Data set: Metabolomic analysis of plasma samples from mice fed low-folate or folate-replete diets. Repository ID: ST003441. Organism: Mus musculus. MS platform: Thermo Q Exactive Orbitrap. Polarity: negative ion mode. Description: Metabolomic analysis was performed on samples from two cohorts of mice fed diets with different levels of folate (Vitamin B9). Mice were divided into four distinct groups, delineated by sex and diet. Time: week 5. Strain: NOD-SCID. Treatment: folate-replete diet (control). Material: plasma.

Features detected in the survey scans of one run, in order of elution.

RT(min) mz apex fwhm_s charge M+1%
1.75 232.176 1.1e5 11 - -
1.75 521.422 1.0e5 6 - -
1.75 480.275 9.5e4 9 - -
1.77 419.318 3.2e5 14 - -
1.77 367.286 2.9e5 16 - -
1.77 421.333 2.4e5 14 - -
1.77 603.465 1.5e5 21 - -
1.77 483.273 1.4e5 11 - -
1.77 393.302 1.4e5 13 - -
1.77 758.574 1.4e5 29 - -
1.77 860.609 1.2e5 29 - -
1.77 281.121 1.2e5 15 - -
1.77 265.157 1.0e5 5 - -
1.77 281.214 9.0e4 7 - -
1.77 433.297 8.6e4 8 - -
1.77 450.368 7.9e4 15 - -
1.78 417.302 3.1e5 15 1 32
1.78 209.155 2.6e5 14 - -
1.78 443.318 2.6e5 10 1 33
1.78 253.229 2.5e5 7 - -
1.78 277.145 2.0e5 15 - -
1.78 439.275 1.6e5 22 - -
1.78 517.391 1.4e5 17 - -
1.78 307.256 1.2e5 9 - -
1.78 567.331 8.7e4 13 - -
1.80 223.029 3.1e5 24 - -
1.80 608.359 2.6e5 25 - -
1.80 291.037 2.4e5 13 - -
1.80 377.201 2.2e5 13 - -
1.80 224.179 1.7e5 20 - -
1.80 282.246 1.6e5 10 - -
1.80 578.380 1.6e5 16 - -
1.80 365.271 1.4e5 6 - -
1.80 407.281 1.2e5 12 - -
1.80 464.347 1.2e5 11 - -
1.82 492.310 2.7e5 22 - -
1.82 612.392 2.4e5 30 - -
1.82 469.366 2.2e5 13 - -
1.82 296.232 1.9e5 11 - -
1.82 231.168 1.8e5 17 - -
1.82 389.271 1.3e5 15 - -
1.82 583.259 1.2e5 8 - -
1.82 568.328 1.2e5 15 - -
1.82 508.342 1.0e5 9 - -
1.82 429.302 9.9e4 12 - -
1.84 483.253 2.6e5 21 - -
1.84 193.091 2.5e5 6 - -
1.84 566.328 2.5e5 15 - -
1.84 205.160 2.3e5 22 - -
1.84 269.140 2.2e5 10 - -
1.84 265.181 1.6e5 13 - -
1.84 93.621 1.4e5 13 - -
1.84 564.333 1.2e5 17 - -
1.84 315.255 1.1e5 10 - -
1.84 281.126 7.5e4 5 - -
1.86 542.327 3.1e5 21 1 37
1.86 570.343 3.1e5 27 - -
1.86 215.166 2.7e5 13 - -
1.86 928.574 2.3e5 15 1 50
1.86 484.259 1.9e5 21 - -
1.86 554.349 1.7e5 17 - -
1.86 370.189 1.7e5 18 - -
1.86 631.348 1.4e5 15 - -
1.86 252.161 1.4e5 14 - -
1.86 267.161 1.4e5 13 - -
1.86 485.267 1.3e5 18 - -
1.86 482.240 1.1e5 22 - -
1.86 305.049 1.1e5 6 - -
1.86 98.510 1.1e5 12 - -
1.86 363.255 1.1e5 13 - -
1.86 542.347 1.1e5 18 - -
1.86 956.606 9.5e4 14 - -
1.86 508.259 8.0e4 9 - -
1.88 488.279 3.0e5 20 - -
1.88 183.139 2.6e5 12 - -
1.88 419.258 2.1e5 25 - -
1.88 339.255 1.6e5 14 - -
1.88 270.171 1.3e5 9 - -
1.88 249.150 1.3e5 16 - -
1.88 455.220 1.2e5 16 - -
1.88 954.590 1.1e5 9 - -
1.88 255.126 9.6e4 13 - -
1.88 96.969 9.6e4 12 - -
1.90 250.146 3.0e5 7 - -
1.90 211.171 1.8e5 20 - -
1.90 930.587 1.5e5 15 - -
1.90 540.331 1.5e5 21 - -
1.90 932.604 1.4e5 15 - -
1.90 496.281 1.3e5 36 - -
1.90 351.186 9.8e4 6 - -
1.90 741.531 8.0e4 13 - -
1.90 136.863 6.4e4 16 - -
1.92 407.221 2.8e5 22 - -
1.92 550.316 2.0e5 23 - -
1.92 149.010 1.8e5 9 - -
1.92 571.291 1.6e5 15 - -
1.92 587.368 1.2e5 25 - -
1.92 492.251 1.2e5 16 - -
1.92 571.347 1.2e5 23 - -
1.92 228.161 1.1e5 9 - -
1.92 207.140 1.0e5 22 - -
1.92 502.295 9.4e4 18 - -
1.94 579.392 3.0e5 21 1 44
1.94 519.330 2.2e5 21 - -
1.94 211.134 2.1e5 17 - -
1.94 465.283 1.8e5 16 - -
1.94 125.001 1.3e5 12 - -
1.94 339.690 1.3e5 12 - -
1.94 365.141 1.3e5 9 - -
1.94 503.301 1.3e5 20 - -
1.94 199.135 1.2e5 21 - -
1.94 952.576 1.1e5 10 - -
1.94 579.315 1.1e5 21 - -
1.94 79.957 1.0e5 38 - -
1.94 166.041 1.0e5 8 - -
1.94 489.283 9.2e4 12 - -
1.94 542.310 8.9e4 15 - -
1.94 469.254 8.9e4 20 - -
1.94 493.314 8.8e4 23 - -
1.94 661.390 6.2e4 14 - -
1.96 490.295 1.6e5 21 - -
1.96 504.309 9.5e4 17 - -
1.96 538.316 9.4e4 16 - -
1.96 155.072 8.4e4 24 - -
1.96 154.088 7.6e4 9 - -
1.96 599.321 7.3e4 15 - -
1.98 177.093 2.1e5 9 - -
1.98 224.130 1.5e5 10 - -
1.98 162.116 1.5e5 6 - -
1.98 94.069 1.4e5 10 - -
1.98 603.315 1.2e5 15 - -
1.98 905.578 1.1e5 14 - -
1.98 620.296 1.1e5 26 - -
1.98 121.102 8.2e4 5 - -
1.98 574.317 7.3e4 8 - -
1.98 91.289 4.9e4 12 - -
2.00 578.312 2.9e5 20 - -
2.00 325.239 2.2e5 10 - -
2.00 78.958 9.9e4 29 - -
2.00 335.224 9.8e4 20 - -
2.00 323.162 9.7e4 6 - -
2.00 521.345 8.5e4 9 - -
2.00 209.119 7.3e4 15 - -
2.00 96.970 5.1e4 12 - -
2.02 245.049 2.1e5 8 - -
2.02 431.220 1.6e5 18 - -
2.02 203.129 1.6e5 6 - -
2.02 523.361 1.4e5 24 - -
2.02 256.192 1.4e5 7 - -
2.02 226.182 1.3e5 28 - -
2.02 78.959 1.1e5 16 - -
2.02 357.175 1.0e5 7 - -
2.02 272.187 7.3e4 5 - -
2.02 271.156 6.6e4 17 - -
2.02 785.595 5.6e4 9 - -
2.02 435.349 4.5e4 9 - -
2.03 159.103 2.9e5 13 - -
2.03 311.224 2.5e5 10 - -
2.03 528.295 1.1e5 16 - -
2.03 94.180 6.7e4 19 - -
2.05 187.089 2.7e5 10 2 26
2.05 163.077 1.5e5 9 - -
2.05 329.177 9.0e4 7 - -
2.05 158.119 8.1e4 6 - -
2.05 181.124 5.2e4 8 - -
2.07 187.098 1.3e5 13 - -
2.07 236.106 1.2e5 38 - -
2.07 133.087 7.9e4 137 - -
2.07 875.625 4.6e4 7 - -
2.09 309.208 1.9e5 10 - -
2.09 225.150 1.4e5 16 - -
2.09 425.232 1.1e5 12 - -
2.09 154.100 9.8e4 6 - -
2.09 170.119 7.1e4 71 - -
2.09 897.609 5.7e4 17 - -
2.09 342.136 5.3e4 27 - -
2.09 833.581 5.3e4 8 - -
2.09 261.150 5.0e4 46 - -
2.11 583.258 2.3e5 12 1 39
2.11 250.055 1.4e5 8 - -
2.11 347.154 1.0e5 10 - -
2.11 243.174 7.0e4 6 - -
2.11 331.159 6.7e4 5 - -
2.11 225.008 6.3e4 7 - -
2.11 81.046 4.9e4 67 - -
2.11 750.550 4.9e4 6 - -
2.13 285.208 2.9e5 7 - -
2.13 125.900 1.6e5 16 - -
2.13 142.100 1.3e5 7 - -
2.13 295.192 1.2e5 9 - -
2.13 381.205 1.0e5 30 - -
2.13 415.198 8.0e4 7 - -
2.13 307.192 7.9e4 10 - -
2.13 106.041 6.7e4 15 - -
2.15 169.088 1.3e5 15 - -
2.15 245.140 1.2e5 8 - -
2.15 209.130 9.3e4 15 - -
2.15 295.156 9.2e4 8 - -
2.15 297.208 8.9e4 8 - -
2.17 173.119 2.4e5 7 - -
2.17 246.114 2.0e5 6 - -
2.17 145.087 1.5e5 6 - -
2.17 186.114 1.1e5 7 - -
2.17 212.130 1.0e5 7 - -
2.17 227.087 1.0e5 7 - -
2.17 263.202 6.2e4 5 - -
2.19 256.156 2.8e5 6 - -
2.19 249.187 2.5e5 6 - -
2.19 258.172 2.3e5 8 - -
2.19 179.035 2.3e5 6 - -
2.19 127.077 1.9e5 7 - -
2.19 380.258 1.9e5 8 - -
2.19 163.077 1.8e5 6 - -
2.19 376.227 1.8e5 7 - -
2.19 303.128 1.8e5 7 - -
2.19 163.041 1.8e5 8 - -
2.19 271.192 1.6e5 3 - -
2.19 813.740 1.5e5 6 3 158
2.19 223.109 1.4e5 6 - -
2.19 273.171 1.3e5 9 - -
2.19 189.114 1.3e5 6 - -
2.19 315.182 1.2e5 5 - -
2.19 154.088 1.2e5 7 - -
2.19 188.039 1.2e5 6 - -
2.19 263.151 1.1e5 3 - -
2.19 149.061 1.1e5 6 - -
2.19 175.098 1.1e5 5 - -
2.19 377.271 1.1e5 5 - -
2.19 166.052 1.1e5 11 - -
2.19 814.742 1.0e5 6 - -
2.19 99.009 9.3e4 6 - -
2.19 153.093 9.2e4 19 - -
2.19 267.124 9.0e4 5 - -
2.19 199.098 8.4e4 32 - -
2.19 227.093 8.1e4 9 - -
2.19 285.171 8.0e4 7 - -
2.19 244.156 7.6e4 10 - -
2.19 139.077 7.4e4 10 - -
2.19 327.219 7.3e4 8 - -
2.19 489.323 7.0e4 7 - -
2.19 211.098 6.9e4 26 - -
2.19 254.104 6.4e4 13 - -
2.19 297.171 6.1e4 6 - -
2.19 269.104 5.9e4 20 - -
2.19 213.114 5.7e4 7 - -
2.19 225.125 5.5e4 7 - -
2.21 128.085 3.0e5 5 - -
2.21 229.156 2.4e5 7 - -
2.21 236.093 2.3e5 7 - -
2.21 171.050 2.1e5 6 - -
2.21 267.161 2.1e5 5 - -
2.21 183.103 1.8e5 8 - -
2.21 298.167 1.7e5 6 - -
2.21 243.124 1.6e5 8 - -
2.21 182.046 1.6e5 12 - -
2.21 403.199 1.3e5 3 - -
2.21 207.013 1.3e5 12 - -
2.21 443.157 1.1e5 5 - -
2.21 429.178 1.0e5 6 - -
2.21 227.130 1.0e5 17 - -
2.21 491.339 9.9e4 6 - -
2.21 400.199 9.3e4 6 - -
2.21 299.187 8.4e4 6 - -
2.21 185.082 8.0e4 59 - -
2.21 427.258 7.6e4 5 - -
2.21 213.077 7.5e4 29 - -
2.21 193.051 5.8e4 14 - -
2.21 217.109 5.1e4 6 - -
2.21 616.474 4.5e4 11 - -
2.23 243.161 2.4e5 14 - -
2.23 619.304 1.2e5 7 - -
2.23 619.052 1.2e5 6 2 121
2.23 277.112 1.1e5 5 - -
2.23 319.123 9.0e4 15 - -
2.23 243.088 4.3e4 19 - -
2.25 261.135 2.5e5 14 - -
2.25 202.109 1.8e5 13 - -
2.25 321.148 1.6e5 8 - -
2.25 868.983 7.8e4 7 - -
2.25 310.130 5.1e4 34 - -
2.25 793.548 4.2e4 15 - -
2.27 295.131 2.8e5 13 1 14
2.27 868.695 7.5e4 8 - -
2.27 164.072 5.3e4 21 - -
2.27 431.219 4.1e4 12 - -
2.27 909.555 3.4e4 12 - -
2.29 242.050 8.1e4 14 - -
2.29 134.048 4.9e4 203 - -
2.29 386.183 4.0e4 90 - -
2.29 127.052 3.8e4 43 - -
2.31 116.929 1.5e5 71 - -
2.31 143.916 4.7e4 42 - -
2.31 860.609 4.5e4 36 - -
2.31 226.019 4.3e4 9 - -
2.31 197.083 3.8e4 14 - -
2.31 122.073 3.3e4 19 - -
2.31 239.113 3.2e4 50 - -
2.31 153.067 2.6e4 19 - -
2.33 169.099 2.8e5 337 - -
2.33 146.025 9.0e4 45 - -
2.33 229.072 3.2e4 15 - -
2.35 390.054 5.5e4 24 - -
2.35 216.071 3.5e4 28 - -
2.35 860.544 3.1e4 51 - -
2.36 213.964 1.1e5 14 - -
2.36 232.024 6.0e4 12 - -
2.36 172.982 4.6e4 13 - -
2.36 198.078 3.1e4 19 - -
2.38 92.984 6.3e4 24 - -
2.40 203.002 7.1e4 12 - -
2.40 203.093 3.0e4 45 - -
2.42 249.136 3.6e4 19 - -
2.42 114.056 2.5e4 17 - -
2.44 199.007 1.2e5 19 - -
2.44 329.192 4.4e4 31 - -
2.44 701.512 3.2e4 12 - -
2.44 616.474 2.7e4 23 - -
2.46 137.025 9.9e4 15 - -
2.46 173.991 9.7e4 12 - -
2.46 224.023 8.1e4 27 - -
2.46 136.017 6.6e4 13 - -
2.46 188.003 4.2e4 13 - -
2.46 128.072 3.6e4 24 - -
2.46 140.036 3.0e4 20 - -
2.48 173.000 6.6e4 11 - -
2.48 125.061 4.9e4 33 - -
2.48 281.151 3.4e4 68 - -
2.48 164.036 2.8e4 9 - -
2.50 125.900 1.1e5 43 - -
2.50 172.986 7.9e4 5 - -
2.50 179.012 5.3e4 13 - -
2.50 92.022 4.1e4 199 - -
2.50 173.102 4.0e4 27 - -
2.50 173.082 3.2e4 48 - -
2.50 371.067 3.2e4 130 - -
2.50 395.993 2.6e4 18 - -
2.52 123.057 1.2e5 301 - -
2.52 143.072 1.1e5 167 - -
2.52 171.013 1.1e5 17 - -
2.52 130.088 7.1e4 33 - -
2.52 187.062 6.7e4 37 - -
2.52 227.998 6.3e4 13 - -
2.52 173.001 5.6e4 9 - -
2.52 124.052 2.5e4 84 - -
2.54 167.083 5.0e4 17 - -
2.54 328.156 4.4e4 52 - -
2.54 128.085 3.8e4 14 - -
2.56 169.834 6.3e4 37 - -
2.56 180.034 6.1e4 17 - -
2.58 167.837 5.6e4 38 - -
2.58 122.033 2.9e4 24 - -
2.58 93.001 2.9e4 105 - -
2.58 199.062 2.8e4 6 - -
2.58 172.106 2.6e4 37 - -
2.60 165.056 1.6e5 23 - -
2.60 893.580 2.7e4 13 - -
2.60 116.072 2.7e4 15 - -
2.62 194.906 2.4e5 144 - -
2.62 202.018 1.4e5 11 - -
2.62 834.527 3.1e4 65 - -
2.62 184.098 2.8e4 19 - -
2.64 143.035 1.7e5 36 - -
2.64 171.832 3.8e4 29 - -
2.64 291.125 3.1e4 13 - -
2.66 241.085 3.9e4 9 - -
2.66 208.099 3.5e4 199 - -
2.66 298.167 2.8e4 21 - -
2.66 461.268 2.7e4 11 - -
2.68 112.041 1.1e5 34 - -
2.68 243.180 3.2e4 11 - -
2.68 150.056 2.9e4 28 - -
2.70 253.018 1.2e5 14 - -
2.70 181.992 5.1e4 12 - -
2.72 366.033 9.6e4 27 - -
2.72 148.041 8.2e4 12 - -
2.72 248.006 6.0e4 12 - -
2.72 203.083 5.5e4 18 - -
2.74 158.083 2.1e5 33 - -
2.74 147.067 3.5e4 24 - -
2.78 74.025 5.7e4 32 - -
2.78 173.987 4.8e4 12 - -
2.78 220.066 4.1e4 30 - -
2.78 273.066 2.7e4 12 - -
2.80 102.064 3.6e4 30 - -
2.84 376.038 7.6e4 20 - -
2.84 226.018 4.2e4 11 - -
2.86 194.050 3.0e4 18 - -
2.88 188.987 2.7e5 11 - -
2.88 183.078 3.7e4 17 - -
2.90 273.092 2.9e4 29 - -
2.90 226.120 2.6e4 16 - -
2.92 188.093 6.4e4 25 - -
2.92 249.089 5.0e4 25 - -
2.94 272.884 6.1e4 146 - -
2.94 241.120 5.0e4 50 - -
2.94 233.104 4.4e4 40 - -
2.94 215.998 3.2e4 8 - -
2.94 197.083 2.9e4 92 - -
2.94 166.047 2.6e4 43 - -
2.96 279.996 3.0e5 12 1 12
